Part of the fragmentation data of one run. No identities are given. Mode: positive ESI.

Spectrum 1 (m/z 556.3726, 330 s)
130.0244   999
147.0530   964
120.0549   931
188.0512   393
84.0144   134
556.3682   129
159.0695   107
121.0577   90
382.3038   66
148.0551   66

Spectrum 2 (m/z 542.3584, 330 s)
120.0546   999
188.0512   209
133.0356   201
166.0653   131
121.0580   118
382.3026   73
223.0916   68
205.0786   67
177.0809   64
318.2662   63

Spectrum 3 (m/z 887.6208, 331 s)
182.0610   999
136.0515   302
165.0335   188
444.3048   183
183.0646   119
503.3434   119
398.2965   65
445.3075   52
504.3468   47
576.3365   34

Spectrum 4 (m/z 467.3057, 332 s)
467.3074   999
150.0351   595
133.0069   316
104.0249   182
292.2505   162
465.2943   130
113.0434   112
86.0672   108
159.0540   104
207.0614   97

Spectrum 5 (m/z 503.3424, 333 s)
503.3417   999
142.0238   360
136.0511   172
404.2709   123
402.2903   101
441.3390   93
485.3319   71
405.2746   36
403.2956   33
459.3156   33

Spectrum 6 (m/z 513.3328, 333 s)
86.0666   999
349.3200   340
87.0698   301
513.3315   213
150.0356   167
511.3348   161
74.0280   153
133.0073   149
154.9862   131
348.3196   119

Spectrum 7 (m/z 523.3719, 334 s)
86.0665   999
148.0373   436
348.3166   375
130.0251   197
349.3189   108
376.3124   79
102.0269   79
87.0697   61
84.0143   59
121.0385   53

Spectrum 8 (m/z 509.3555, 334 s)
86.0664   999
348.3163   250
147.0534   219
130.0249   204
467.3074   63
349.3178   58
376.3131   41
87.0711   41
507.3198   35
506.3541   34

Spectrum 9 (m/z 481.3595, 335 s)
86.0664   999
348.3165   329
132.0772   212
173.1079   153
322.2637   117
463.3481   113
219.1159   95
349.3204   75
201.1043   75
87.0698   53

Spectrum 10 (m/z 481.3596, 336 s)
86.0664   999
132.0768   272
348.3169   188
463.3468   95
173.1078   91
322.2623   85
219.1169   78
201.1046   77
448.2375   63
87.0695   62

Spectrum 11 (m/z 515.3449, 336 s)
120.0548   999
166.0645   356
121.0584   100
497.3349   48
207.0952   48
322.2621   48
382.3018   43
167.0685   42
253.1028   35
235.0920   32

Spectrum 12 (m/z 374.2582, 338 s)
326.2373   999
330.2704   340
374.2577   317
327.2399   261
233.1016   141
157.0786   102
372.2437   88
118.0604   53
159.0938   50
72.0490   49

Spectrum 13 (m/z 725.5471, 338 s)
374.2590   999
425.2086   971
426.2114   219
375.2614   199
372.2453   178
396.2414   173
489.3532   134
723.4527   106
261.2064   104
418.2891   96

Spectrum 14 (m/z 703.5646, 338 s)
701.4526   999
430.1589   500
184.0527   338
333.2303   215
229.1357   199
188.0494   197
121.0395   193
189.0539   172
425.2079   166
205.0788   163

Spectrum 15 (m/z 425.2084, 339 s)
425.2078   999
365.1846   471
281.1228   198
366.1872   82
309.1188   53
207.0447   53
327.1300   37
369.1414   36
145.0779   27
282.1260   24

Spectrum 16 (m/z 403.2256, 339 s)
128.9931   999
138.9787   446
185.0609   389
156.9910   197
110.9806   188
129.9959   66
186.0652   56
186.0866   30
139.9825   29
282.2685   23

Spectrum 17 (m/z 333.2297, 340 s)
313.1681   999
191.0499   586
207.0810   257
271.1910   204
333.2309   199
233.1000   183
135.0905   150
95.0574   146
331.2057   141
314.1711   124

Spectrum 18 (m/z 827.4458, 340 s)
473.3307   999
474.3355   375
517.3599   367
425.2097   299
518.3630   111
184.0540   87
479.2731   67
426.2105   67
475.3378   66
469.3276   57

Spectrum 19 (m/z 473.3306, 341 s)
473.3303   999
402.2907   169
374.2581   89
112.0101   66
403.2938   42
284.2225   29
383.2951   21
375.2608   19
384.2793   17
360.2424   16

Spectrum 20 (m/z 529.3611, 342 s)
120.0547   999
166.0647   594
74.0284   260
336.2792   192
364.2759   103
121.0582   95
511.3510   95
318.2682   73
167.0676   68
337.2833   49

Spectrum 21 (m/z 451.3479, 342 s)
86.0664   999
72.0490   366
348.3157   259
132.0772   234
292.2505   164
143.0942   158
189.1023   149
177.0337   140
334.2999   140
337.2635   95

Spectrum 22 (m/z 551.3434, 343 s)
551.3436   999
404.2708   437
188.0504   392
321.1938   128
405.2745   99
205.0790   97
368.1656   80
72.0495   68
386.2609   59
142.0220   49

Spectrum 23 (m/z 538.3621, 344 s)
188.0510   999
205.0789   178
159.0694   162
146.0363   151
189.0545   137
86.0671   43
348.3169   31
160.0737   31
121.0374   30
187.0665   30

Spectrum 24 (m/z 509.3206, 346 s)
509.3201   999
275.1484   972
507.3156   200
285.0990   176
276.1519   137
153.0319   122
267.0873   110
257.1358   91
371.2104   87
449.2943   32

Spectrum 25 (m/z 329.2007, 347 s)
271.1553   999
217.1051   457
231.1217   266
193.1028   211
243.1580   203
272.1589   199
311.1886   194
90.0254   138
329.1995   119
287.1878   116

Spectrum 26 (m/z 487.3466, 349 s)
487.3466   999
374.2581   170
416.3074   152
112.0100   45
375.2618   44
417.3104   39
326.2378   32
284.2208   26
154.0612   19
398.2969   17

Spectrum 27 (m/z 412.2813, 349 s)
150.0351   999
133.0070   799
104.0250   615
364.2755   328
95.0569   99
365.2784   88
102.0270   82
318.2681   75
151.0384   70
109.0744   65

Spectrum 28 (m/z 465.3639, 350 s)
188.0506   999
159.0697   336
86.0665   280
146.0362   195
205.0795   128
189.0541   92
132.0558   58
130.0397   55
144.0568   51
348.3175   40

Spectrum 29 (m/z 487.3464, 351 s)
487.3484   999
188.0515   968
485.3160   635
120.0547   246
161.1110   204
205.0775   198
86.0652   192
189.0539   190
159.0698   177
121.0747   160

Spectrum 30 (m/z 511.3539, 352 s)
72.0488   999
334.3001   927
150.0355   720
275.1484   545
133.0075   429
104.0247   281
132.0770   224
509.3195   179
118.0606   178
335.3029   168

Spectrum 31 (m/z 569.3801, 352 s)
335.2089   999
569.3791   937
275.1481   311
336.2128   207
317.1977   191
276.1505   53
188.0506   49
273.1324   38
318.2007   36
257.1378   32

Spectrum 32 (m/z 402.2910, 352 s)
402.2902   999
120.0547   421
166.0644   164
383.2132   71
140.0444   57
121.0584   42
384.2177   25
278.1219   24
303.2207   23
95.0560   21

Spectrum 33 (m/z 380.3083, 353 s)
118.0601   999
72.0488   946
157.0795   312
95.0565   257
81.0388   228
378.3156   226
158.0822   204
159.0946   176
311.1776   140
109.0741   130

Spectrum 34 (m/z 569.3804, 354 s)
335.2095   999
569.3799   308
336.2123   209
188.0511   97
317.1975   66
275.1479   43
257.1371   27
337.2163   24

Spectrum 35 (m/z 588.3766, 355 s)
588.3761   999
227.0625   338
402.2910   264
403.2952   68
228.0661   42
586.4160   35
210.0346   35
181.0521   18
182.0377   17
95.9768   12

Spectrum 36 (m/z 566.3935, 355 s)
188.0509   999
205.0788   219
189.0542   133
146.0368   121
72.0489   88
159.0691   87
334.3003   80
335.2084   33
144.0567   28
206.0822   25

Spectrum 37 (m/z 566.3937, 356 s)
275.1481   999
188.0515   977
335.2090   922
317.1975   414
277.2030   329
205.0798   221
121.0388   187
333.1927   170
86.0668   139
276.1512   105

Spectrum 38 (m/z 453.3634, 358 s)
451.3099   999
72.0487   446
450.2922   368
132.0780   200
337.2634   148
336.3181   146
95.0561   91
119.0588   87
86.0667   85
188.0499   78

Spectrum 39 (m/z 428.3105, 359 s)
120.0546   999
166.0645   518
121.0579   102
167.0681   55
149.0364   42
103.0264   39
131.0241   32
95.0567   23

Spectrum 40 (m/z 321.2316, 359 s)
179.1225   999
123.0546   426
321.2310   358
265.1654   325
180.1255   106
109.0374   95
95.0570   57
137.0716   56
119.0594   53
135.0563   50

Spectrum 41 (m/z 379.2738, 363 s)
157.0789   999
379.2732   598
377.3112   325
159.0952   254
211.1300   220
197.1140   180
183.0965   175
225.1468   151
195.0972   140
223.1317   130

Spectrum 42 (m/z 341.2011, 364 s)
219.0845   999
341.2010   798
261.1343   187
285.1353   161
220.0880   135
273.1350   132
233.1013   101
299.1513   63
207.0828   49
259.1191   45

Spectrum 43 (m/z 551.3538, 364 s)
551.3537   999
409.2494   995
267.1432   903
307.1763   721
165.0670   271
410.2529   257
449.2819   196
268.1466   145
308.1811   139
549.3683   61

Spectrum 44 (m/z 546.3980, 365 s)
143.0829   999
125.0706   808
97.0725   499
188.0505   353
267.1435   232
189.0537   218
409.2502   191
307.1757   137
126.0742   82
165.0680   72

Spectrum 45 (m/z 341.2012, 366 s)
219.0840   999
341.1999   577
285.1363   179
261.1324   170
273.1376   88
220.0878   72
233.0972   71
201.0756   49
299.1512   44
207.0828   33

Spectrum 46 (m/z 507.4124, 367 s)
86.0664   999
348.3151   231
132.0773   108
87.0692   80
349.3193   61
376.3112   58
360.3155   36
505.3938   27
199.1634   27
467.3028   27

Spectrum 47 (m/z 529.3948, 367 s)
529.3945   999
416.3073   461
417.3094   162
154.0621   101
191.0847   28
527.3466   23
418.3133   22
284.2211   21
398.2990   21
321.2310   17

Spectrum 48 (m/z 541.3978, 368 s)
120.0546   999
86.0665   829
166.0643   309
348.3151   220
376.3108   99
349.3187   92
191.0857   85
207.0804   84
279.1566   70
205.0638   67

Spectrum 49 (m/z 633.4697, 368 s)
631.4523   999
630.4419   586
633.4684   445
335.2082   302
336.2125   236
317.1984   221
318.1997   160
337.2233   134
319.2077   61
353.2250   47

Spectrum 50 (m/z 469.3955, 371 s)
449.2976   999
72.0486   957
86.0653   505
431.2898   386
310.2989   383
466.2960   381
467.3092   313
450.2999   308
338.2969   213
132.0760   185

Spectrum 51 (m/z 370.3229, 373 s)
233.1015   999
313.1323   448
219.0843   399
301.1330   189
341.2005   167
289.1306   167
284.9954   165
327.1501   149
247.0822   133
299.1876   122

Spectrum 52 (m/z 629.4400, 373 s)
629.4392   999
335.2088   580
314.1640   126
336.2131   112
377.3130   96
317.1994   95
627.4313   77
319.2126   75
279.2187   72
337.2251   70

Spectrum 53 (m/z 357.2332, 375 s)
233.1003   999
341.1997   297
219.0843   155
234.1059   113
95.0565   92
285.1369   91
357.2323   66
147.0949   51
267.0842   50
136.0952   49

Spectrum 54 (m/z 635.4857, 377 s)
635.4856   999
337.2252   132
339.2404   42
633.4666   34
632.4588   31
338.2287   25
321.2289   25
319.2164   13
340.2437   10
357.1918   7

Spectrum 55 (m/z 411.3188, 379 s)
173.0750   999
191.0871   939
175.0908   210
393.3075   173
174.0786   139
192.0899   114
411.3185   74
213.1094   69
215.1252   68
145.0772   65

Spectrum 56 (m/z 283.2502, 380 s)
95.0559   999
83.0551   556
107.0586   502
97.0721   479
135.0922   475
93.0408   470
109.0742   451
121.0750   426
88.0473   333
149.1101   271

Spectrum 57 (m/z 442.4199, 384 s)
282.2658   999
300.2771   981
186.1658   363
270.2631   336
283.2671   322
264.2525   234
442.4186   207
254.2674   140
95.0563   136
301.2818   123

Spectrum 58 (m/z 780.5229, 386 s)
184.0532   999
599.5020   139
639.4984   137
638.3885   87
185.0563   69
640.5038   62
597.4858   60
359.2477   60
600.5059   41
163.9851   36

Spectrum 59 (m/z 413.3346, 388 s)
191.0873   999
173.0753   967
175.0909   275
395.3246   248
192.0906   161
174.0786   125
411.3202   119
413.3345   88
215.1252   80
213.1101   75

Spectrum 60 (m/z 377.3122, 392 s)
157.0789   999
377.3123   687
159.0950   530
375.2971   376
249.1501   205
158.0824   201
250.1567   168
171.0950   149
183.0965   123
211.1310   119

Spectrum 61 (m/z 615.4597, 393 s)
615.4589   999
335.2090   979
336.2124   203
613.4413   129
317.1975   127
337.2183   40
319.2125   35
318.2019   33

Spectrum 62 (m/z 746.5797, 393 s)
561.4847   999
317.1983   915
319.2126   666
653.4756   510
292.2505   473
562.4911   462
184.0534   434
566.5129   319
272.2471   317
564.4933   300

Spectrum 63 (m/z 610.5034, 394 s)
335.2093   999
317.1975   484
277.2037   386
295.2149   169
336.2113   101
607.2912   90
263.2235   77
278.2103   74
151.0883   70
171.0812   69

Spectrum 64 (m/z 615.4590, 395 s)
335.2090   999
615.4599   978
336.2120   178
337.2238   151
613.4411   141
317.1987   122
319.2126   78
318.1987   41
612.4327   35
320.2161   23

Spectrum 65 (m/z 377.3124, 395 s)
157.0792   999
159.0947   604
377.3113   539
158.0812   163
251.1653   128
155.0610   125
93.0414   117
195.0986   101
223.1305   84
209.1157   84

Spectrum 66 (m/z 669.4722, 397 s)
669.4713   999
667.4569   785
317.1955   178
373.2248   130
341.1982   115
374.2263   62
319.2104   39
391.2374   34
342.2004   32
318.2002   30

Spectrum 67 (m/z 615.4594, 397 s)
615.4579   999
335.2090   309
613.4410   230
319.2112   170
337.2238   115
612.4305   100
317.1973   99
318.2014   89
118.0592   70
336.2128   54

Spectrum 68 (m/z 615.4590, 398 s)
615.4586   999
335.2090   349
613.4435   117
317.1977   108
319.2115   98
336.2119   73
612.4333   65
235.1136   53
118.0605   49
318.2012   45

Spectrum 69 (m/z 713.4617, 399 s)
599.5027   999
713.4619   961
600.5060   375
573.4882   352
377.2214   286
545.3437   265
191.0844   169
263.2249   140
574.4919   119
575.4962   118

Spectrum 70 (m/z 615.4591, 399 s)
615.4595   999
335.2088   366
336.2135   85
613.4402   75
235.1147   62
319.2116   56
317.1976   43
612.4261   35
333.1891   24
318.1994   24

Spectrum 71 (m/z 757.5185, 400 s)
599.5038   999
184.0533   726
600.5054   438
573.4871   182
263.2231   153
656.4984   153
337.2637   136
575.5032   112
615.5015   94
319.2162   92

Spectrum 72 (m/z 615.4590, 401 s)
615.4590   999
335.2093   283
613.4438   69
336.2096   60
317.1978   49
235.1148   41
319.2133   35
333.1928   25
337.2199   15
195.0802   14

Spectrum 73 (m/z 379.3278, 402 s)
157.0788   999
379.3274   780
159.0946   440
377.3119   196
183.0968   116
158.0833   115
142.0535   98
95.0573   92
197.1121   80
253.1772   73

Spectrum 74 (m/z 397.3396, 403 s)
379.3274   999
211.1296   976
157.0785   806
197.1134   738
213.1460   645
225.1472   645
199.1290   578
159.0947   517
185.1129   456
183.0963   447

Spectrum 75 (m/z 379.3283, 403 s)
157.0785   999
379.3278   636
159.0945   421
158.0815   194
95.0570   126
211.1308   107
155.0634   106
377.3111   100
183.0960   85
160.0965   80

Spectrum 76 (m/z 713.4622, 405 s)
575.5024   999
576.5052   311
599.5024   145
545.3423   95
713.4624   82
263.2228   72
600.5062   59
239.2217   53
109.0739   48
577.5067   45

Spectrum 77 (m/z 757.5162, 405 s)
599.5022   999
184.0527   485
600.5071   460
263.2224   172
615.4985   135
575.5013   110
337.2628   96
601.5100   95
573.4871   69
338.2672   54

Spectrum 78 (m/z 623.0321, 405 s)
623.0312   999
540.0054   763
477.9851   342
558.0138   269
393.9630   175
455.9823   158
475.9900   137
413.9715   125
415.9658   78
331.9447   66

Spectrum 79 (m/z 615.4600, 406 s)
615.4582   999
335.2092   458
195.0800   201
336.2126   91
319.2122   48
613.4415   41
317.1979   29
196.0838   26
303.2184   22
337.2189   13

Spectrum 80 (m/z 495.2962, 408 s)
495.2935   999
337.2605   181
154.9877   92
123.0161   73
492.3515   73
263.2184   62
172.9991   62
493.3103   62
98.9554   56
97.0355   48

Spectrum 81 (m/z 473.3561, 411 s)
473.3552   999
431.2851   112
432.2874   41
210.0624   18
119.0603   15
118.0583   13
433.2953   13
143.0649   13
123.0528   13
339.1805   10

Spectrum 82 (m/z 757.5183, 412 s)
184.0533   999
599.5031   347
600.5076   139
757.5226   72
575.4987   67
185.0542   48
263.2238   46
601.5126   41
337.2631   32
379.2782   30

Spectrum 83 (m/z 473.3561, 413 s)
473.3543   999
431.2904   107
361.1850   106
432.2929   59
470.2599   52
305.1178   51
471.3269   51
123.0195   50
421.2445   50
339.1861   46

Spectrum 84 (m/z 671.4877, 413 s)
671.4876   999
335.2079   107
669.4703   50
391.2397   39
561.4850   36
336.2148   28
327.2186   16
337.2668   15
575.5050   13
392.2428   12

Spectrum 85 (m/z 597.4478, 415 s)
317.1978   999
597.4475   276
318.2011   203
579.4377   155
319.2098   79
580.4409   63
595.4272   31
320.2137   28

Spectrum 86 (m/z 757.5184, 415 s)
184.0534   999
599.5021   331
597.4877   180
600.5046   160
598.4910   87
185.0571   62
337.2632   58
263.2225   58
575.5029   54
261.2062   40

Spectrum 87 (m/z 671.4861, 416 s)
671.4862   999
335.2085   101
391.2393   55
337.2637   27
669.4686   26
336.2127   21
337.2222   20
319.2138   15
561.4857   14
393.2503   14

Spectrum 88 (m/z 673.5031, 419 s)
673.5026   999
671.4868   201
393.2538   110
335.2091   34
337.2264   34
394.2567   33
670.4744   24
337.2635   17
561.4886   14
391.2392   14

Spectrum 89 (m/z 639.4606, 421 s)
359.2099   999
341.1977   532
360.2128   216
639.4641   170
319.2159   164
342.2002   132
315.2214   109
327.2222   80
321.2317   76
343.2116   57

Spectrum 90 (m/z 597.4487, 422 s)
317.1969   999
319.2126   524
597.4448   421
318.2026   291
595.4312   245
315.1830   131
320.2166   105
321.2291   76
95.0577   69
303.2196   62

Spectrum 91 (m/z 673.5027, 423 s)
673.5024   999
393.2542   179
671.4831   113
670.4783   82
394.2572   42
561.4880   29
351.2433   14
327.2213   12
335.2100   9
333.1907   8

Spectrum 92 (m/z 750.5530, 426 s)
750.5519   999
496.3202   7

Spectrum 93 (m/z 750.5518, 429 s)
750.5518   999
496.3247   6

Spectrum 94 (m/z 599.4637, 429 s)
599.4622   999
319.2132   415
317.1973   281
597.4472   169
105.0423   93
320.2152   75
122.0695   68
318.2023   40
299.1854   26
596.4593   21

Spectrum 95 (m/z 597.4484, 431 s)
317.1968   999
319.2118   804
597.4482   499
318.2013   186
279.2159   144
320.2145   127
195.0794   89
595.4407   71
105.0420   51
299.1873   47

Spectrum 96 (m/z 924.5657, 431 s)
326.0499   999
924.5629   441
290.0277   433
308.0389   176
719.4653   129
621.4836   127
206.0001   127
599.5017   105
327.0529   102
173.1331   88

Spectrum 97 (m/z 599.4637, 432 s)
599.4634   999
317.1975   229
319.2128   153
597.4467   117
320.2172   41
318.2016   41
195.0798   8
105.0411   8
277.1999   7
321.2242   7

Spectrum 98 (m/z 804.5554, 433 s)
804.5557   999
621.4850   993
146.9585   987
745.4809   739
622.4891   415
599.5015   335
746.4807   241
184.0541   237
600.5082   149
623.4944   136

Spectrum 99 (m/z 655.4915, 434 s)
655.4908   999
303.2206   60
319.2144   35
282.2669   25
653.4733   19
337.2622   19
638.6094   16
179.1218   14
375.2454   13
304.2246   13

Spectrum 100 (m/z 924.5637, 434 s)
326.0500   999
924.5641   417
290.0270   352
205.9997   147
308.0397   127
719.4639   119
621.4835   99
173.1323   96
327.0529   95
888.5431   89

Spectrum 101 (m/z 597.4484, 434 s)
317.1971   999
597.4471   422
318.2010   193
319.2099   82
277.2034   31
315.1803   24

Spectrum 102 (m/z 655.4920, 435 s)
655.4920   999
653.4757   222
303.2197   196
319.2130   83
337.2611   71
282.2657   56
638.6098   52
375.2382   46
652.4596   40
179.1230   36

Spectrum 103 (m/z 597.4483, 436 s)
317.1979   999
597.4485   573
318.2014   251
319.2100   61
122.0712   28
303.2192   21
595.4384   20

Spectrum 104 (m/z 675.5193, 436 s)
675.5175   999
395.2696   140
396.2709   49
393.2533   44
673.5019   34
561.4861   31
672.4892   16
337.2243   13
394.2572   12
97.0729   9

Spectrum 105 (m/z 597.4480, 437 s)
317.1975   999
597.4484   965
318.2016   191
319.2121   103
303.2183   41
497.2726   39
498.2780   29
315.1865   21

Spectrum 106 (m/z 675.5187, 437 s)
675.5193   999
277.2026   215
613.4800   172
393.2552   167
351.2449   164
673.5080   160
561.4885   98
672.4957   73
132.0764   64
104.0419   64

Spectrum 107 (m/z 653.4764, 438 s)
653.4759   999
317.1985   52
373.2249   44
282.2652   35
650.4665   32
638.6046   22
651.4628   13
264.2540   12
374.2320   11
337.2631   10

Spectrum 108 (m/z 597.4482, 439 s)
597.4483   999
317.1971   903
318.2006   203
319.2101   121
321.2312   47
303.2163   35
195.0801   21
282.2665   18
279.2171   18
95.0571   18

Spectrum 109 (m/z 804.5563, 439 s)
804.5556   999
621.4852   952
146.9587   897
745.4811   705
622.4903   445
746.4842   409
599.5040   376
184.0521   205
600.5029   171
465.2333   152

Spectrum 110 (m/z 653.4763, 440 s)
653.4758   999
317.1979   207
373.2265   109
282.2658   81
264.2543   49
638.6075   49
650.5032   45
318.2014   43
300.2779   33
374.2299   31

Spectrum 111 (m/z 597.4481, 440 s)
597.4474   999
317.1967   628
319.2131   193
318.2004   130
321.2285   87
279.2180   48
299.2447   47
281.2321   40
320.2210   33
263.2207   31

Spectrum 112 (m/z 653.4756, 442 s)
653.4758   999
317.1966   79
282.2676   61
638.6034   47
373.2245   30
300.2764   22
318.2015   22
264.2538   21
280.2510   13
337.2637   12

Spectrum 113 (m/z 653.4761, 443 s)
653.4760   999
317.1982   181
282.2684   43
318.2018   33
373.2275   33
651.5207   25
310.3020   19
264.2563   18
638.6105   18
337.2642   18

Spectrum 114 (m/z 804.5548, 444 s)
804.5568   999
146.9581   880
621.4864   819
745.4792   732
622.4875   414
599.5043   329
746.4880   277
184.0533   185
623.4957   135
600.5121   113

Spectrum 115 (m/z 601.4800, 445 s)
601.4792   999
321.2297   140
599.4584   49
598.4490   40
317.1989   39
319.2123   37
322.2333   34
318.2007   16
105.0421   8

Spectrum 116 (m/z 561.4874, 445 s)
282.2658   999
310.2995   728
559.5162   472
327.3265   312
262.2374   275
309.3170   230
299.2938   206
109.0726   109
559.3969   103
281.2850   97

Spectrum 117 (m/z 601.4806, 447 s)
601.4786   999
319.2154   180
599.4667   126
321.2238   54
320.2196   41
598.4480   39
109.0744   36
123.0550   30
317.2013   29
163.0493   20

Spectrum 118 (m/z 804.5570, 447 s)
146.9585   999
621.4844   989
804.5581   964
745.4833   840
622.4850   494
746.4834   357
599.5001   319
184.0531   295
132.0755   171
600.5064   169

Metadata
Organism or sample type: Coprinellus micaceus
MS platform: impact HD
Material: mushroom fruiting body tissue
Extract: methanol
Setting: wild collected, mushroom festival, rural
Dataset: Mount Pisgah Mushrooms 2019 Samples
